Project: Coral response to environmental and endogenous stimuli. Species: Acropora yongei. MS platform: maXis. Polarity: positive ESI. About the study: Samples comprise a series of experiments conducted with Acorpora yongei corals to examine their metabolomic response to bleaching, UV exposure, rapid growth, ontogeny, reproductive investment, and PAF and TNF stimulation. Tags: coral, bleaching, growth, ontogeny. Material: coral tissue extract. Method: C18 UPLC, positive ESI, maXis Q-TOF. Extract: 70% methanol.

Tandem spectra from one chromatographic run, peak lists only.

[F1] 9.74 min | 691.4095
strong (>30%): 226.950 158.967 689.470 200.951 466.537 251.094 631.424 284.907 421.911 258.961 325.160 293.138 269.099 266.961 579.312 353.911 621.489
medium (5-30%): 628.429 689.543 205.086 321.160 362.914 418.863 543.870 555.343 216.922 352.892 311.925 472.897 270.976 280.913 309.025 337.929 349.931 420.894 563.382

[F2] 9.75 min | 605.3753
strong (>30%): 200.950 225.076 493.270 226.948 545.381
medium (5-30%): 265.960 494.271 468.546 263.167 393.291 207.070 208.068 244.115 277.147 404.897 158.970 299.136 378.933 226.074 577.462 269.105 434.240 209.058 545.660 424.663 366.908 570.862 197.978 242.920 336.922 492.371 548.378 468.245 230.928 308.882 403.321

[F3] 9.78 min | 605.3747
strong (>30%): 200.950 225.077 546.389 493.279 265.970
medium (5-30%): 158.959 226.949 282.149 336.927 227.082 433.262 263.142 281.151 545.383 321.119 189.078 226.082 489.305 189.046 207.066 129.978 238.157 351.149 391.336 179.074 371.788 603.402 603.507 264.929 321.129 494.284 520.594 273.172 184.892 378.905 502.428

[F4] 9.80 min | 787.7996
strong (>30%): 226.953 447.906
medium (5-30%): 200.954 446.911 378.915 242.926 449.004 294.950 362.922 647.882 784.615 227.959 323.125 336.914 246.960 158.960 391.322 393.301 580.509 420.867 310.927 632.875 564.533 311.930 380.897 430.909 228.967 265.961 469.931 515.894 523.602 302.225 404.913 785.511 363.937 417.408

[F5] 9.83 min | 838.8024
strong (>30%): 430.915 362.925 226.951 498.910
medium (5-30%): 336.922 467.536 227.959 566.896 363.923 564.109 271.197 499.909 364.934 470.360 542.700 570.860 216.927 704.883 226.984 420.872 447.917 492.979 701.511 768.606 294.941 466.540 471.279 608.870 246.189 516.206 634.886 440.869 469.958 158.963 270.984 416.279

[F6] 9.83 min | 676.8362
strong (>30%): 404.918 336.932 472.908 200.956 540.896
medium (5-30%): 362.930 265.971 430.911 606.413 368.195 134.019 256.930 388.847 579.916 433.234 226.951 391.331 409.276 605.399 498.913 460.318 674.467 469.945 641.895 257.118 309.244 405.913 540.930 475.042 609.470 609.676 467.549 135.002 270.974 291.201 294.933

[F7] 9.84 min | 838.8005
strong (>30%): 430.916 226.950 362.928 498.901
medium (5-30%): 294.938 566.886 158.961 499.912 516.893 768.510 362.080 496.875 608.865 774.493 352.903 431.923 640.851 189.048 238.908 498.966 635.873 751.122 174.051 587.426 476.434 794.829 472.926 430.823 469.255 836.546 242.930 301.219 510.340 377.039 479.868 638.868

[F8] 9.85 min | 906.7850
strong (>30%): 226.952 430.915 498.900 566.891
medium (5-30%): 362.926 294.949 634.894 432.911 227.953 702.863 158.964 838.851 490.401 761.872 833.354 301.212 704.820 497.860 328.933 540.902 163.036 228.955 284.911 472.905 639.154 770.858 441.316 447.951 464.889 814.395 569.895 899.778 479.863 550.932 566.801 871.562

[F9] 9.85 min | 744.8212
strong (>30%): 226.952 472.904 336.928 404.920 540.800 540.883 608.887
medium (5-30%): 469.914 362.928 541.897 249.133 545.011 466.556 448.886 377.344 482.199 651.927 739.073 740.789 265.962 268.943 473.905 540.338 401.947 650.870 734.815 336.827 340.959 473.831 566.882 634.870 652.847 158.967 388.309 430.907 517.409

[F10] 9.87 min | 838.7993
strong (>30%): 430.913 362.925 226.951
medium (5-30%): 294.943 498.904 158.965 363.928 431.940 431.907 566.889 311.926 702.859 242.945 634.873 610.844 499.897 200.952 227.950 334.128 655.915 832.749 123.944 242.923 762.821 681.372 702.516 770.602 591.386 796.775 310.911 568.886 668.853 834.748 668.889 432.918 709.533

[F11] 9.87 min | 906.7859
strong (>30%): 430.912 498.902 566.887 362.927 226.950 634.879
medium (5-30%): 770.855 200.952 410.120 500.010 773.029 489.889 635.887 363.929 747.562 499.907 551.379 244.922 158.965 421.352 494.113 667.850 904.641 431.922 481.302 473.657 296.995 570.886 364.936 633.264 311.937 500.905 552.838 567.896 692.854 625.078

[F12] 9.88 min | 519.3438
strong (>30%): 200.953 407.242 408.240
medium (5-30%): 295.114 107.966 481.284 162.941 128.030 271.898 140.960 226.950 381.308 517.368 319.248 474.402 249.119 250.881 277.111 516.444 244.978 517.454 387.191 387.246 407.308 466.296 454.019 517.317 385.228 450.658 517.204 407.871 516.231 514.203 407.341 468.465

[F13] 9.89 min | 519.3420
strong (>30%): 407.239 226.950 517.465 517.368 408.251 517.561
medium (5-30%): 296.758 321.231 295.108 234.154 385.243 141.014 297.104 476.345 336.928 383.230 106.949 304.171 385.167 265.958 517.338 242.281 200.946 370.887 409.246 497.281 107.966 158.966 252.166 410.241 461.379 459.428 460.418 232.919 408.361 449.353

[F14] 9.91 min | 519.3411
strong (>30%): 407.242 226.950 200.951 408.246
medium (5-30%): 517.465 158.961 385.173 359.207 135.001 343.130 198.006 277.101 449.357 295.129 463.307 245.087 182.965 266.965 369.249 408.232 227.953 253.105 265.964 383.152 486.292 96.926 409.254 282.056 516.362 222.086 349.184 294.941 302.207 336.935 517.335 517.213

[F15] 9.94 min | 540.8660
strong (>30%): 200.952
medium (5-30%): 129.984 336.934 106.947 201.960 135.003 226.953 285.122 158.966 160.030 294.950 133.983 537.623 310.928 405.339 498.559 197.975 378.824 216.920 385.184 312.871 201.007 404.917 490.002 265.967 365.198 423.052 538.597 443.918 498.088 471.298 199.785 312.896
weak (<5%): 367.178 538.661 203.970

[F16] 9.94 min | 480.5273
strong (>30%): 193.075 141.175 478.994 478.327 441.288 477.775 475.954 311.075 279.188 359.198 193.124 478.532 235.132 230.060 252.867 271.320 379.401 365.220 441.079 476.697 168.120 256.306
medium (5-30%): 363.291 169.128

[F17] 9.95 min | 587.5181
strong (>30%): 226.952 158.967 265.963 404.907 519.246 200.953 228.945 169.045 336.928 453.165 281.100 585.406 467.224 385.187 282.172 309.207 501.452 270.995 519.364 209.072 244.921 490.372 317.904 526.408 243.947 584.623
medium (5-30%): 313.985 501.336 405.910 489.346 177.088 549.426 381.299 336.880 585.268 410.994

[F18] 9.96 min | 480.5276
strong (>30%): 320.867 184.073 243.935 293.169 218.936 200.952 350.270 441.318 325.174 334.233 478.536 477.176 116.049 295.727 242.287 476.510 477.292 474.526 372.152

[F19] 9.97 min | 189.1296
strong (>30%): 149.119 134.095 135.098
medium (5-30%): 148.111 174.123 150.123 132.078 147.100 101.966 160.103 106.904 173.119 118.965 115.058 161.102 150.174 158.110 135.925 150.906 106.068

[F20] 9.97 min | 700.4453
strong (>30%): 226.950 362.924 430.911
medium (5-30%): 158.966 499.083 352.893 420.894 294.938 356.743 320.143 339.027 134.999 227.955 624.817 386.188 462.880 506.339 558.809 419.352 663.386 270.923 643.495 694.860 200.946 242.941 557.436 698.905 205.080 115.082 364.935 698.500 633.463 216.926 359.870 431.915 613.763

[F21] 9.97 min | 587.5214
strong (>30%): 226.951 430.906 158.960 227.955 336.927 460.353 566.907 585.562 524.820 521.761 275.103 472.903
medium (5-30%): 404.914 244.921 540.876 237.104 446.912 585.487 200.954 449.884 265.957 405.325 515.389 408.883 449.352 541.904 337.921 485.396 543.465 571.503 270.976 314.920 431.911 385.180 474.914 504.236

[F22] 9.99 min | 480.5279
strong (>30%): 242.282 150.132 227.273 256.300 228.270 210.084 198.962 271.310 394.196 227.006 158.967 437.359 343.225 435.363 478.545 258.913 200.952 229.270 190.915 237.110 416.309 466.342 478.754
medium (5-30%): 267.150

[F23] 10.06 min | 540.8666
strong (>30%): 200.948
medium (5-30%): 226.952 403.003 202.956 336.929 539.274 150.120 158.960 195.098 266.967 203.101 537.600 352.163 173.077 538.844 197.975 240.903 500.287 479.236 499.286 538.603 135.002 201.954 170.159 265.953 149.093 270.973 235.137 243.940 251.120 469.332 132.985 252.968 538.438 310.930 524.272

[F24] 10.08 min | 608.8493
strong (>30%): 336.924 200.950 404.913 226.952 265.965 472.900
medium (5-30%): 270.969 158.962 362.917 209.068 310.922 243.933 535.395 378.926 511.859 238.103 309.153 375.933 403.214 583.874 391.200 470.318 266.953 407.959 406.915 587.158 273.108 294.938 405.916 266.771 606.381 606.420 106.950 268.935 447.894 487.328

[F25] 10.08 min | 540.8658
strong (>30%): 200.950
medium (5-30%): 132.982 158.959 129.984 226.955 265.975 470.284 67.098 369.180 320.876 268.936 525.200 538.529 267.138 270.974 448.009 310.929 473.367 537.633 244.969 311.930 291.884 130.988 266.982 134.998 534.040 362.970 449.408 227.924 410.201 538.581 214.913 306.886 378.914 414.939

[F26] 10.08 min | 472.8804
strong (>30%): 200.951
medium (5-30%): 336.937 471.347 186.934 406.343 201.950 471.087 265.960 135.113 243.939 197.076 198.955 227.963 454.337 470.379 268.966 471.217 266.927 378.934 226.948 434.298 443.932 270.970 382.779 408.780 386.186 215.792 432.285 329.037 407.248 470.246 207.093 316.272 470.339 430.062
weak (<5%): 158.958

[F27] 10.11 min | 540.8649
strong (>30%): 200.953
medium (5-30%): 226.954 265.961 336.919 442.344 300.310 465.214 397.249 158.966 269.860 310.943 537.624 252.871 375.937 538.593 200.883 221.974 129.987 243.935 472.332 431.131 201.949 427.231 382.245 521.367 253.115 428.400 135.001 242.935 301.204 538.353 201.113
weak (<5%): 366.912 201.791

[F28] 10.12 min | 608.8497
strong (>30%): 200.951 336.924
medium (5-30%): 226.951 265.966 268.938 132.992 228.954 267.134 394.236 200.856 562.977 227.947 288.161 135.004 310.932 320.871 328.899 158.958 271.094 140.972 310.992 129.988 226.108 255.117 491.361 107.968 270.996 379.929 378.904 476.228 543.426 378.817 467.543 228.987 303.107 487.350

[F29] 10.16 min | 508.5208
strong (>30%): 371.165 239.966 393.304 218.915 279.098 376.303 107.968 256.265 129.985 407.207 422.815 445.336 506.617 226.950 506.559 469.330 506.344 375.226 397.252 148.933 251.212 231.927 158.963 174.952 401.189 200.955 215.066 373.159 474.362 336.803 397.328 184.879 298.901 377.226 381.797 447.313

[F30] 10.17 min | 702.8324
strong (>30%): 226.950 362.923
medium (5-30%): 294.938 430.911 158.965 700.439 295.946 363.921 566.903 227.952
weak (<5%): 498.908 363.052 565.439 228.956 330.250 432.967 433.046 518.911 296.933 385.223 271.094 377.245 669.964 197.986 243.947 447.902 265.950 515.484 700.401 353.159 646.463 337.955 359.289 406.324 504.840
